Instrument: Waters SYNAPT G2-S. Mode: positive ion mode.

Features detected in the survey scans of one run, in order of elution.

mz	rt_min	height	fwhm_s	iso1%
803.398	11.93	2.0e3	34	-
158.951	12.02	6.3e3	21	-
575.131	12.02	5.8e3	26	-
818.413	12.02	5.2e3	30	-
814.401	12.02	3.1e3	25	-
795.371	12.02	2.6e3	47	-
786.364	12.02	2.1e3	26	-
404.214	12.08	4.3e3	34	-
261.144	12.08	3.5e3	51	-
365.201	12.08	3.5e3	25	-
761.371	12.08	2.3e3	30	-
784.381	12.16	3.7e3	21	-
797.386	12.16	3.5e3	38	-
835.405	12.16	2.7e3	35	-
788.376	12.16	2.6e3	17	-
487.253	12.23	8.2e3	12	-
840.393	12.23	6.3e3	39	-
147.113	12.23	5.4e3	16	-
846.395	12.23	5.4e3	12	-
817.398	12.23	5.0e3	34	-
813.392	12.23	4.3e3	26	-
333.084	12.23	4.3e3	51	-
635.769	12.23	3.4e3	26	-
805.403	12.23	1.9e3	56	-
820.400	12.23	1.8e3	51	-
133.098	12.31	6.3e3	34	-
116.071	12.31	5.9e3	21	-
799.380	12.31	4.4e3	46	-
834.236	12.31	4.4e3	60	-
240.232	12.31	4.1e3	74	-
843.412	12.31	3.0e3	30	-
118.087	12.31	1.8e3	56	-
832.238	12.37	6.0e3	95	-
795.785	12.37	4.5e3	46	-
829.391	12.37	4.0e3	35	-
129.103	12.37	3.9e3	42	-
272.171	12.37	3.5e3	30	-
783.883	12.37	2.2e3	16	-
230.096	12.43	5.8e3	25	-
397.254	12.43	4.0e3	26	-
799.193	12.43	3.7e3	56	-
186.106	12.43	3.5e3	60	-
839.404	12.43	3.2e3	64	-
796.211	12.43	2.4e3	48	-
820.379	12.43	1.5e3	44	-
233.040	12.52	7.0e3	23	-
359.202	12.52	3.1e3	30	-
565.136	12.58	5.5e3	18	-
461.124	12.58	5.4e3	18	-
303.177	12.58	4.0e3	26	-
102.055	12.66	5.9e3	12	-
814.168	12.66	4.8e3	47	-
838.409	12.66	3.6e3	34	-
601.331	12.66	2.9e3	73	-
610.182	12.66	2.8e3	104	-
833.233	12.73	5.9e3	21	-
529.982	12.73	4.6e3	16	-
826.396	12.73	3.0e3	39	-
848.063	12.81	6.2e3	35	-
798.418	12.81	4.4e3	25	-
849.495	12.81	4.2e3	16	-
849.432	12.81	3.8e3	39	-
824.421	12.81	3.0e3	65	-
827.101	12.81	2.7e3	30	-
821.391	12.81	2.5e3	39	-
816.394	12.81	1.8e3	25	-
848.236	12.87	4.5e3	26	-
848.492	12.87	3.6e3	39	-
796.388	12.87	3.1e3	47	-
849.679	12.87	2.7e3	34	-
849.135	12.87	2.5e3	21	-
827.251	12.87	2.4e3	30	-
842.362	12.87	2.3e3	30	-
818.065	12.87	2.3e3	30	-
827.886	12.93	2.7e3	30	-
771.263	13.02	4.3e3	21	-
787.234	13.08	5.4e3	21	-
762.403	13.08	3.3e3	30	-
793.382	13.16	4.8e3	39	-
811.422	13.16	3.3e3	25	-
819.797	13.16	2.6e3	35	-
809.043	13.16	2.4e3	35	-
263.160	13.23	4.4e3	17	-
844.443	13.23	3.4e3	30	-
848.420	13.23	2.9e3	17	-
827.051	13.23	2.7e3	37	-
827.397	13.31	4.5e3	34	-
840.744	13.31	3.0e3	72	-
849.345	13.31	2.4e3	26	-
328.694	13.37	7.7e3	17	-
128.071	13.43	4.1e3	35	-
836.496	13.52	3.5e3	26	-
803.235	13.58	5.8e3	42	-
809.929	13.58	3.7e3	39	-
841.306	13.66	5.8e3	39	99
842.751	13.66	5.0e3	97	-
807.390	13.72	7.2e3	44	66
842.017	13.72	5.9e3	30	79
792.070	13.72	5.2e3	51	96
848.410	13.72	5.0e3	46	-
